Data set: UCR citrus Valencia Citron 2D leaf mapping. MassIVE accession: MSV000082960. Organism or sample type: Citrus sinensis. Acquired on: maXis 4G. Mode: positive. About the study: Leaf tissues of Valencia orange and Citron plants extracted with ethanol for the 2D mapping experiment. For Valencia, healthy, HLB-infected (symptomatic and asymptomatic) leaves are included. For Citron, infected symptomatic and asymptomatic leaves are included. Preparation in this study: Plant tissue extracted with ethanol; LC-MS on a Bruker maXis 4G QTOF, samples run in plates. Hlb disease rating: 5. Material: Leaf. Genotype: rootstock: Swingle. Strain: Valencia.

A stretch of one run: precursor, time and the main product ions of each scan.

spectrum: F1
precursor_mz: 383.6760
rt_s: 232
peak_mz: [383.676, 376.678, 375.665, 375.173, 374.668, 370.678, 369.685, 369.169, 368.669, 354.670, 326.127, 321.161, 298.127, 290.892, 239.113, 218.097, 205.068, 136.075]
I: [100, 2, 2, 8, 13, 2, 2, 1, 4, 2, 1, 1, 2, 1, 2, 2, 2, 2]

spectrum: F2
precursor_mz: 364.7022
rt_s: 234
peak_mz: [363.186, 363.141, 357.179, 350.717, 350.699, 339.161, 327.688, 321.158, 308.157, 282.138, 242.113, 185.094, 167.113, 136.074, 136.054, 119.048, 87.098, 86.094]
I: [10, 10, 11, 9, 10, 9, 7, 7, 10, 8, 16, 8, 9, 16, 8, 9, 15, 100]

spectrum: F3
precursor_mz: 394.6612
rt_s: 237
peak_mz: [383.154, 378.663, 369.653, 369.147, 322.138, 279.143, 270.136, 266.098, 258.108, 249.108, 241.151, 233.066, 219.111, 208.099, 155.070, 131.083, 116.907, 105.019]
I: [40, 18, 16, 24, 25, 100, 50, 17, 24, 23, 18, 51, 21, 18, 27, 15, 19, 19]

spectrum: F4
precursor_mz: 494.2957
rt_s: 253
peak_mz: [494.292, 486.266, 451.162, 430.264, 424.930, 422.414, 422.164, 422.124, 412.657, 390.898, 369.892, 305.158, 298.124, 260.083, 251.064, 197.097, 147.046, 146.029]
I: [100, 14, 11, 12, 15, 11, 19, 12, 15, 16, 11, 11, 11, 10, 13, 11, 12, 14]

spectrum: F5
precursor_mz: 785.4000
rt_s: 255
peak_mz: [785.402, 768.430, 767.428, 766.425, 761.416, 760.411, 689.366, 667.361, 604.312, 468.258, 404.190, 403.691, 403.191, 402.689, 356.175, 355.176, 284.138, 256.144]
I: [33, 11, 24, 64, 7, 29, 5, 5, 6, 7, 4, 10, 42, 100, 6, 21, 13, 7]

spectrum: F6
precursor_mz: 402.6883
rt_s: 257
peak_mz: [402.690, 394.188, 388.696, 388.671, 371.094, 355.136, 353.151, 347.260, 338.160, 331.173, 258.112, 252.109, 247.124, 246.120, 240.097, 177.053, 170.057, 130.062]
I: [100, 1, 2, 1, 1, 2, 1, 1, 2, 2, 1, 1, 2, 1, 1, 1, 3, 12]

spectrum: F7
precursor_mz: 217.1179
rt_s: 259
peak_mz: [217.119, 213.051, 198.016, 193.059, 189.104, 185.008, 181.782, 179.005, 176.994, 174.968, 170.029, 147.974, 128.065, 105.034, 79.055]
I: [100, 9, 8, 35, 7, 7, 10, 6, 6, 8, 10, 9, 7, 7, 12]

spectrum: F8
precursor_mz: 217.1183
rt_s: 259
peak_mz: [217.115, 213.996, 207.059, 193.060, 184.053, 161.035, 115.997, 105.032]
I: [100, 5, 8, 31, 12, 16, 10, 8]

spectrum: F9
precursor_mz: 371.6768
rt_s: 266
peak_mz: [371.678, 363.171, 362.673, 349.666, 342.078, 341.655, 341.155, 340.661, 335.668, 328.151, 327.171, 326.661, 307.153, 292.133, 266.148, 256.106, 255.074, 235.111]
I: [100, 4, 8, 14, 3, 5, 5, 7, 4, 4, 6, 3, 4, 5, 3, 4, 4, 4]

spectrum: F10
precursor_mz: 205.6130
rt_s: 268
peak_mz: [203.112, 198.001, 194.224, 194.106, 185.099, 182.031, 181.123, 180.104, 179.072, 176.087, 173.043, 172.110, 157.086, 155.069, 153.020, 137.052, 99.073, 84.959]
I: [100, 7, 10, 66, 38, 6, 13, 6, 7, 15, 6, 14, 9, 9, 6, 14, 7, 12]

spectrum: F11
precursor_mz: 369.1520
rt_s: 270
peak_mz: [369.147, 358.103, 357.105, 343.081, 341.161, 328.061, 327.047, 315.084, 314.078, 287.093, 275.209, 270.891, 269.106, 193.014, 191.025, 181.012, 163.084, 107.087]
I: [50, 14, 17, 100, 7, 11, 9, 10, 12, 12, 9, 7, 8, 14, 8, 12, 7, 11]

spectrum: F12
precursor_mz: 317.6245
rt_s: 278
peak_mz: [306.119, 295.115, 283.100, 282.094, 274.094, 265.083, 261.106, 252.105, 243.092, 242.086, 239.092, 238.100, 230.102, 229.097, 215.100, 188.081, 165.071, 116.001]
I: [11, 13, 100, 12, 19, 10, 10, 20, 20, 11, 17, 43, 14, 13, 12, 11, 11, 10]

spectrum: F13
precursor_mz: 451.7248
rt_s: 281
peak_mz: [451.726, 438.729, 438.226, 437.728, 398.693, 388.896, 381.183, 380.173, 366.690, 362.895, 353.173, 345.672, 319.152, 316.176, 310.149, 267.143, 227.108, 166.093]
I: [100, 2, 2, 6, 2, 2, 2, 2, 2, 2, 2, 4, 4, 1, 3, 3, 2, 2]

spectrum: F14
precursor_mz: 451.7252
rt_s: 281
peak_mz: [451.726, 442.722, 438.224, 437.721, 402.705, 402.205, 389.197, 388.688, 388.201, 381.198, 366.691, 352.680, 350.663, 345.681, 315.668, 311.661, 304.146, 296.135]
I: [100, 1, 3, 3, 2, 2, 2, 2, 1, 2, 1, 4, 2, 1, 2, 1, 1, 2]

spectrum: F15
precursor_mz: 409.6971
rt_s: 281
peak_mz: [409.697, 400.693, 396.209, 395.702, 374.184, 373.681, 360.181, 345.664, 345.171, 339.170, 338.663, 332.170, 317.153, 316.657, 312.119, 299.142, 170.059, 130.064]
I: [100, 1, 1, 4, 1, 1, 3, 1, 3, 1, 1, 1, 1, 1, 1, 1, 1, 12]

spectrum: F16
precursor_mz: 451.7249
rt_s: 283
peak_mz: [451.725, 437.731, 418.450, 409.693, 403.711, 403.206, 402.703, 346.167, 339.144, 310.154, 304.147, 296.135, 267.138, 252.113, 245.118, 170.056, 130.065, 86.094]
I: [100, 6, 2, 4, 3, 10, 8, 2, 2, 2, 2, 5, 2, 2, 2, 3, 6, 3]

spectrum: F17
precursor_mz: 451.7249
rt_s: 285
peak_mz: [451.728, 438.233, 437.732, 432.862, 429.711, 402.703, 402.217, 389.205, 388.898, 381.178, 352.673, 346.159, 330.180, 324.149, 298.131, 199.124, 186.127, 163.005]
I: [100, 3, 7, 2, 2, 6, 2, 3, 2, 2, 4, 2, 2, 2, 2, 2, 2, 2]

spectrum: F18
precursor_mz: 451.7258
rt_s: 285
peak_mz: [451.727, 444.757, 443.743, 437.727, 402.204, 388.882, 382.183, 381.186, 365.135, 352.678, 345.661, 324.103, 309.144, 296.138, 288.135, 286.073, 229.061, 227.097]
I: [100, 1, 1, 2, 1, 1, 1, 2, 2, 1, 2, 1, 1, 2, 2, 1, 1, 2]

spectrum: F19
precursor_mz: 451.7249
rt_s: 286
peak_mz: [451.725, 438.222, 437.726, 416.859, 414.881, 410.079, 388.195, 385.961, 362.172, 352.672, 346.165, 332.661, 315.141, 305.049, 304.097, 296.134, 226.097, 199.086]
I: [100, 3, 4, 1, 1, 1, 2, 2, 1, 1, 1, 1, 1, 1, 1, 2, 1, 1]

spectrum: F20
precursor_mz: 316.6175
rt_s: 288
peak_mz: [315.081, 306.109, 305.106, 295.116, 294.101, 291.099, 289.101, 284.777, 282.093, 273.088, 260.097, 255.055, 243.061, 229.098, 215.076, 162.035, 149.056, 95.011]
I: [6, 4, 3, 3, 14, 10, 3, 3, 100, 11, 3, 4, 3, 3, 3, 3, 6, 3]

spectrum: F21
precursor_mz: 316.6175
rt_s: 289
peak_mz: [315.088, 305.108, 294.105, 291.094, 285.333, 285.095, 284.089, 283.094, 282.094, 282.046, 273.085, 260.093, 216.085, 215.081, 214.090, 173.052, 149.056, 147.117]
I: [3, 6, 9, 5, 3, 4, 3, 6, 100, 5, 6, 5, 7, 4, 3, 4, 5, 3]

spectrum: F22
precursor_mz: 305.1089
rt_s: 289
peak_mz: [302.095, 294.098, 287.063, 286.104, 282.093, 269.111, 264.122, 259.098, 234.101, 215.081, 210.084, 199.209, 195.061, 188.076, 173.128, 170.047, 163.050, 157.101]
I: [17, 22, 14, 13, 100, 13, 13, 24, 19, 12, 13, 13, 10, 14, 14, 10, 13, 13]

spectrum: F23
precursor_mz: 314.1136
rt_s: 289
peak_mz: [301.102, 294.103, 282.093, 273.085, 271.094, 264.077, 260.102, 255.151, 244.082, 228.068, 220.070, 219.076, 212.031, 207.087, 203.074, 197.079, 149.059, 128.983]
I: [9, 17, 100, 12, 6, 5, 11, 6, 7, 5, 5, 5, 5, 7, 6, 8, 11, 6]

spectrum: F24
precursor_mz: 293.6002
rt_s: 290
peak_mz: [291.099, 284.767, 283.094, 282.092, 273.089, 268.102, 267.067, 251.072, 233.065, 225.094, 215.024, 203.058, 202.077, 199.077, 185.089, 175.091, 166.995, 131.973]
I: [17, 7, 8, 100, 18, 15, 11, 9, 11, 7, 9, 8, 7, 10, 8, 7, 6, 7]

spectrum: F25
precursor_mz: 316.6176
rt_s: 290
peak_mz: [305.104, 294.104, 291.097, 283.098, 282.094, 273.089, 269.097, 260.098, 251.095, 237.080, 214.077, 206.078, 161.056, 155.088, 150.067, 149.059, 133.104, 95.048]
I: [4, 12, 12, 10, 100, 14, 4, 6, 5, 3, 3, 4, 4, 3, 3, 6, 3, 3]

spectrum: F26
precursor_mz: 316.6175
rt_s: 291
peak_mz: [295.107, 294.101, 294.058, 291.101, 284.812, 283.092, 282.095, 281.890, 273.086, 260.097, 251.096, 246.085, 243.051, 238.102, 237.091, 228.065, 220.093, 149.058]
I: [8, 31, 5, 6, 5, 6, 100, 5, 9, 6, 8, 8, 6, 5, 7, 5, 7, 11]

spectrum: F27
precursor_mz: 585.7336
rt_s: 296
peak_mz: [585.738, 584.186, 583.278, 505.871, 493.200, 491.600, 478.107, 455.681, 454.195, 452.903, 452.103, 423.175, 419.852, 340.116, 299.108, 208.039, 170.049, 161.066]
I: [100, 8, 10, 8, 13, 8, 8, 9, 11, 9, 9, 9, 10, 12, 8, 8, 8, 10]

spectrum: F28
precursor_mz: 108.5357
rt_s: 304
peak_mz: [106.497, 98.511, 96.009, 91.024, 87.507, 81.045]
I: [10, 100, 18, 10, 17, 8]

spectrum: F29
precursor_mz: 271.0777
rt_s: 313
peak_mz: [269.022, 260.067, 257.075, 253.948, 252.057, 251.040, 244.029, 242.046, 234.145, 233.040, 227.037, 221.036, 215.089, 188.997, 185.018, 181.019, 172.006, 162.067]
I: [19, 53, 29, 13, 41, 37, 13, 66, 20, 100, 22, 14, 15, 16, 14, 15, 14, 13]

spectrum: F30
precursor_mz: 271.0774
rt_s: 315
peak_mz: [261.079, 260.071, 254.056, 254.026, 252.058, 251.032, 250.110, 249.105, 245.878, 242.038, 236.009, 233.037, 221.028, 211.024, 200.055, 178.843, 134.059, 90.929]
I: [34, 73, 33, 34, 40, 34, 35, 37, 36, 78, 33, 100, 46, 37, 33, 46, 32, 36]
